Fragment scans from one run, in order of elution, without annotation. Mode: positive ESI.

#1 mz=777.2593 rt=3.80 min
```
#1 227.092 = 100
#2 209.082 = 79
#3 228.094 = 16
#4 210.084 = 11
#5 181.079 = 5
#6 191.067 = 4
#7 149.060 = 3
#8 163.089 = 3
#9 145.046 = 3
#10 149.087 = 3
#11 177.063 = 2
#12 371.145 = 2
```

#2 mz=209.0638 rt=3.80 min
```
#1 121.064 = 100
#2 93.071 = 56
#3 149.059 = 42
#4 77.039 = 38
#5 91.057 = 36
#6 103.054 = 34
#7 131.048 = 14
#8 122.066 = 13
#9 81.071 = 13
#10 95.082 = 10
#11 92.058 = 9
#12 79.053 = 8
#13 105.063 = 8
#14 94.071 = 7
#15 151.064 = 5
```

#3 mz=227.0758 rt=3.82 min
```
#1 121.066 = 100
#2 149.060 = 46
#3 93.070 = 31
#4 91.054 = 28
#5 103.054 = 25
#6 131.052 = 17
#7 77.040 = 16
#8 81.070 = 14
#9 79.054 = 12
#10 122.073 = 10
#11 159.042 = 7
#12 81.034 = 7
#13 109.065 = 7
#14 145.093 = 5
#15 105.069 = 5
#16 177.052 = 5
#17 149.113 = 5
#18 119.052 = 4
#19 83.046 = 4
#20 132.053 = 4
#21 137.106 = 4
#22 147.055 = 4
```

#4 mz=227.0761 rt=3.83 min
```
#1 121.065 = 100
#2 149.061 = 53
#3 93.069 = 48
#4 91.054 = 33
#5 77.039 = 21
#6 79.055 = 17
#7 131.047 = 14
#8 81.067 = 13
#9 107.047 = 13
#10 122.070 = 12
#11 103.054 = 11
#12 81.032 = 7
#13 159.044 = 7
#14 150.071 = 6
#15 78.045 = 6
#16 131.087 = 5
#17 95.088 = 5
#18 71.047 = 4
#19 208.210 = 4
```

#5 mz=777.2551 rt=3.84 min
```
#1 227.091 = 100
#2 209.081 = 66
#3 228.097 = 10
#4 210.084 = 9
#5 177.055 = 6
#6 372.132 = 3
#7 149.059 = 3
#8 181.088 = 3
#9 191.074 = 3
#10 178.050 = 3
#11 371.132 = 2
#12 325.109 = 2
#13 195.063 = 2
#14 229.125 = 2
```

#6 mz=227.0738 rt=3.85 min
```
#1 121.066 = 100
#2 149.060 = 60
#3 93.070 = 49
#4 91.054 = 25
#5 77.037 = 22
#6 103.056 = 21
#7 131.047 = 17
#8 79.052 = 14
#9 81.068 = 12
#10 122.068 = 9
#11 105.071 = 8
#12 107.048 = 7
#13 94.073 = 6
#14 92.059 = 5
#15 105.045 = 5
#16 131.083 = 5
#17 159.041 = 5
#18 67.052 = 4
#19 72.944 = 4
#20 150.061 = 4
#21 119.048 = 4
#22 96.086 = 4
```

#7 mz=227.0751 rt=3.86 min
```
#1 121.065 = 100
#2 149.061 = 49
#3 93.070 = 33
#4 91.055 = 22
#5 77.039 = 17
#6 103.054 = 17
#7 81.071 = 14
#8 131.048 = 14
#9 122.068 = 11
#10 79.055 = 10
#11 105.068 = 10
#12 150.060 = 8
#13 95.048 = 7
#14 107.048 = 6
#15 159.044 = 6
#16 131.085 = 5
#17 94.071 = 4
#18 109.063 = 4
#19 85.063 = 4
#20 150.086 = 4
#21 147.044 = 4
#22 95.077 = 4
```

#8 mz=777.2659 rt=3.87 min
```
#1 227.091 = 100
#2 209.081 = 56
#3 228.096 = 14
#4 177.052 = 9
#5 210.082 = 9
#6 163.067 = 4
#7 371.133 = 4
#8 181.086 = 4
#9 149.059 = 4
#10 225.141 = 3
#11 372.129 = 2
#12 195.053 = 2
#13 325.119 = 2
#14 211.087 = 2
```

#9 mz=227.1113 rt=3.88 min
```
#1 121.065 = 100
#2 149.059 = 52
#3 93.069 = 37
#4 91.056 = 23
#5 103.052 = 17
#6 77.039 = 13
#7 131.045 = 12
#8 79.053 = 11
#9 122.067 = 10
#10 105.073 = 9
#11 81.071 = 9
#12 159.038 = 8
#13 131.084 = 6
#14 155.084 = 5
#15 167.112 = 5
#16 95.047 = 4
#17 107.048 = 4
#18 107.086 = 4
#19 154.055 = 4
#20 167.076 = 3
#21 68.991 = 3
#22 67.052 = 3
```

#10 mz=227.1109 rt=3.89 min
```
#1 121.065 = 100
#2 91.054 = 39
#3 149.059 = 36
#4 93.071 = 36
#5 81.071 = 20
#6 131.046 = 20
#7 103.055 = 19
#8 77.037 = 12
#9 105.045 = 11
#10 131.084 = 10
#11 105.070 = 9
#12 122.068 = 9
#13 107.047 = 9
#14 149.098 = 8
#15 81.034 = 8
#16 107.083 = 8
#17 79.056 = 7
#18 85.065 = 7
#19 119.048 = 7
#20 165.089 = 6
#21 159.042 = 6
#22 135.074 = 6
```

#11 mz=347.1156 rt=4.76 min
```
#1 69.069 = 100
#2 97.064 = 51
#3 113.024 = 49
#4 171.103 = 34
#5 85.027 = 28
#6 141.019 = 26
#7 73.028 = 20
#8 71.014 = 18
#9 131.032 = 17
#10 101.023 = 16
#11 73.064 = 15
#12 97.028 = 13
#13 103.040 = 12
#14 99.008 = 10
#15 167.071 = 9
#16 159.028 = 8
#17 86.032 = 7
#18 169.059 = 7
#19 115.074 = 7
#20 159.068 = 6
#21 74.067 = 6
#22 187.057 = 6
```

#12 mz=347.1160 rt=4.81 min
```
#1 69.070 = 100
#2 113.024 = 46
#3 97.064 = 41
#4 85.028 = 40
#5 171.101 = 31
#6 73.027 = 25
#7 141.016 = 17
#8 101.023 = 14
#9 73.064 = 12
#10 131.035 = 12
#11 159.029 = 12
#12 99.008 = 11
#13 97.028 = 10
#14 103.039 = 10
#15 71.015 = 10
#16 95.010 = 7
#17 145.047 = 7
#18 172.101 = 7
#19 99.042 = 5
#20 70.076 = 5
#21 86.032 = 5
#22 85.066 = 4
```

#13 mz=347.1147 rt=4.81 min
```
#1 69.070 = 100
#2 113.023 = 42
#3 97.067 = 32
#4 85.030 = 31
#5 171.102 = 28
#6 73.027 = 21
#7 141.018 = 19
#8 101.025 = 15
#9 73.064 = 12
#10 97.028 = 12
#11 131.036 = 11
#12 159.024 = 11
#13 115.076 = 8
#14 71.012 = 8
#15 70.074 = 7
#16 99.004 = 6
#17 145.044 = 6
#18 69.035 = 5
#19 103.039 = 5
#20 99.044 = 5
#21 215.078 = 5
#22 123.012 = 4
```

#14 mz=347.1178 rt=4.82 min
```
#1 69.069 = 100
#2 85.028 = 49
#3 113.024 = 47
#4 171.102 = 30
#5 97.066 = 29
#6 73.028 = 24
#7 71.012 = 19
#8 101.024 = 17
#9 99.046 = 16
#10 141.020 = 13
#11 159.027 = 13
#12 114.024 = 12
#13 103.040 = 12
#14 131.034 = 11
#15 99.006 = 10
#16 73.067 = 8
#17 115.071 = 8
#18 70.072 = 8
#19 97.031 = 7
#20 109.099 = 7
#21 102.023 = 7
#22 117.053 = 6
```

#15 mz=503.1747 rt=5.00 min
```
#1 163.077 = 100
#2 137.061 = 31
#3 131.051 = 18
#4 161.060 = 16
#5 175.081 = 14
#6 85.028 = 14
#7 311.126 = 10
#8 165.084 = 7
#9 341.120 = 6
#10 109.028 = 6
#11 320.103 = 6
#12 341.169 = 5
#13 97.028 = 5
#14 279.094 = 5
#15 176.076 = 5
#16 323.121 = 5
#17 103.054 = 5
#18 179.066 = 5
```

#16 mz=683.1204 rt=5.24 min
```
#1 331.084 = 100
#2 332.091 = 18
#3 507.114 = 12
#4 508.113 = 9
#5 491.769 = 6
#6 333.050 = 5
#7 406.139 = 5
```

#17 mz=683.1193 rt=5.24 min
```
#1 331.081 = 100
#2 332.083 = 21
#3 507.109 = 11
#4 508.094 = 5
#5 507.338 = 4
#6 592.491 = 4
#7 671.911 = 4
```

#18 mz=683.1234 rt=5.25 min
```
#1 331.080 = 100
#2 332.085 = 16
#3 507.114 = 13
#4 271.095 = 5
#5 333.088 = 5
#6 457.117 = 5
```

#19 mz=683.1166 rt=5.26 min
```
#1 331.082 = 100
#2 332.089 = 27
#3 507.138 = 9
#4 331.268 = 4
#5 332.200 = 4
```

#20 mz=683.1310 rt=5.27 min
```
#1 331.083 = 100
#2 683.135 = 36
#3 332.081 = 17
#4 507.108 = 8
#5 432.895 = 5
#6 333.079 = 4
#7 313.114 = 4
#8 331.285 = 4
```

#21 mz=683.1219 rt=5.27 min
```
#1 331.083 = 100
#2 332.114 = 23
#3 332.082 = 21
#4 507.128 = 13
#5 507.658 = 5
#6 571.569 = 4
#7 636.743 = 4
#8 508.122 = 4
```

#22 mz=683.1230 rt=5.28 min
```
#1 331.082 = 100
#2 332.090 = 15
#3 507.112 = 14
#4 507.199 = 5
#5 315.080 = 4
#6 159.029 = 4
#7 213.041 = 4
#8 152.042 = 4
#9 323.242 = 4
```

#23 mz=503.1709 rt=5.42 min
```
#1 137.061 = 100
#2 311.132 = 34
#3 175.076 = 32
#4 323.133 = 28
#5 279.106 = 26
#6 161.058 = 21
#7 199.075 = 16
#8 312.126 = 14
#9 291.105 = 13
#10 138.061 = 13
#11 187.073 = 13
#12 312.167 = 9
#13 247.077 = 9
#14 295.140 = 7
#15 85.035 = 6
#16 86.088 = 6
#17 188.074 = 6
#18 291.053 = 6
#19 296.118 = 6
#20 251.105 = 5
#21 280.103 = 5
#22 324.142 = 5
```

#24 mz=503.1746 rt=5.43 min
```
#1 137.061 = 100
#2 311.133 = 58
#3 175.078 = 40
#4 279.102 = 29
#5 323.131 = 26
#6 291.097 = 16
#7 312.132 = 15
#8 199.074 = 12
#9 161.062 = 12
#10 187.082 = 11
#11 85.028 = 8
#12 138.065 = 7
#13 252.114 = 7
#14 313.142 = 7
#15 251.110 = 7
#16 280.121 = 7
#17 324.129 = 7
#18 292.101 = 6
#19 159.092 = 6
#20 149.080 = 6
#21 188.077 = 6
#22 311.240 = 6
```

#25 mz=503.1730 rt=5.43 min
```
#1 137.060 = 100
#2 311.127 = 73
#3 175.072 = 39
#4 279.102 = 36
#5 323.130 = 25
#6 312.133 = 22
#7 291.101 = 19
#8 161.059 = 16
#9 292.106 = 16
#10 199.074 = 13
#11 187.074 = 11
#12 251.098 = 10
#13 176.077 = 9
#14 138.065 = 8
#15 341.140 = 6
#16 325.137 = 6
#17 324.174 = 6
#18 323.297 = 6
#19 413.711 = 6
#20 137.145 = 5
#21 127.039 = 5
#22 324.124 = 5
```

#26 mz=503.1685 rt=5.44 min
```
#1 137.060 = 100
#2 311.129 = 60
#3 175.076 = 32
#4 279.103 = 22
#5 161.062 = 19
#6 187.074 = 14
#7 291.101 = 12
#8 323.123 = 12
#9 280.111 = 11
#10 199.077 = 7
#11 85.027 = 6
#12 251.105 = 6
#13 138.061 = 6
#14 176.081 = 6
#15 312.125 = 5
#16 324.134 = 5
#17 292.135 = 5
#18 91.066 = 4
#19 162.064 = 4
#20 93.068 = 4
#21 281.118 = 4
```

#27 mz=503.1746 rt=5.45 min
```
#1 137.060 = 100
#2 311.128 = 53
#3 175.074 = 36
#4 279.106 = 25
#5 161.060 = 18
#6 312.129 = 16
#7 323.127 = 14
#8 291.104 = 11
#9 251.105 = 10
#10 138.063 = 10
#11 187.077 = 8
#12 295.125 = 8
#13 280.106 = 7
#14 85.027 = 6
#15 177.048 = 5
#16 292.108 = 5
```

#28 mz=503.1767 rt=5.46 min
```
#1 137.060 = 100
#2 311.129 = 54
#3 175.077 = 41
#4 161.057 = 21
#5 323.132 = 19
#6 279.108 = 17
#7 312.131 = 15
#8 199.074 = 12
#9 138.067 = 11
#10 291.101 = 10
#11 187.075 = 9
#12 85.027 = 8
#13 312.189 = 8
#14 280.103 = 6
#15 116.048 = 5
#16 176.074 = 5
#17 292.111 = 5
#18 251.102 = 5
#19 295.131 = 5
#20 162.064 = 4
#21 163.073 = 4
#22 217.081 = 4
```

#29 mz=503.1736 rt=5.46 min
```
#1 137.060 = 100
#2 311.128 = 77
#3 175.079 = 28
#4 279.100 = 24
#5 323.130 = 23
#6 161.061 = 17
#7 187.077 = 12
#8 291.104 = 12
#9 138.060 = 11
#10 292.101 = 10
#11 199.076 = 10
#12 312.129 = 7
#13 163.058 = 6
#14 127.037 = 6
#15 188.079 = 6
#16 293.107 = 6
#17 324.139 = 6
#18 185.057 = 6
#19 280.101 = 6
#20 205.086 = 5
#21 281.119 = 5
#22 251.112 = 5
```

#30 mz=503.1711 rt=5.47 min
```
#1 137.060 = 100
#2 311.129 = 44
#3 175.077 = 43
#4 279.098 = 26
#5 161.058 = 22
#6 323.129 = 22
#7 187.076 = 16
#8 312.125 = 14
#9 251.103 = 14
#10 291.095 = 13
#11 138.070 = 10
#12 292.113 = 8
#13 199.075 = 7
#14 292.181 = 6
#15 280.110 = 6
#16 324.167 = 5
#17 342.141 = 5
#18 85.028 = 5
#19 162.060 = 5
#20 127.040 = 5
#21 293.126 = 4
#22 468.856 = 4
```

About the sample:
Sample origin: Eremophila rugosa
Mass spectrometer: micrOTOF-Q II
Study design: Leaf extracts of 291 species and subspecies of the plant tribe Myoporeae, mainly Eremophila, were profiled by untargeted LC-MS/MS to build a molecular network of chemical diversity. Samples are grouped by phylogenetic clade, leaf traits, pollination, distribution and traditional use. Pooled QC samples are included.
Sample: phylogenetic clade: h14; setting: eremean; material: leaf extract
Dataset: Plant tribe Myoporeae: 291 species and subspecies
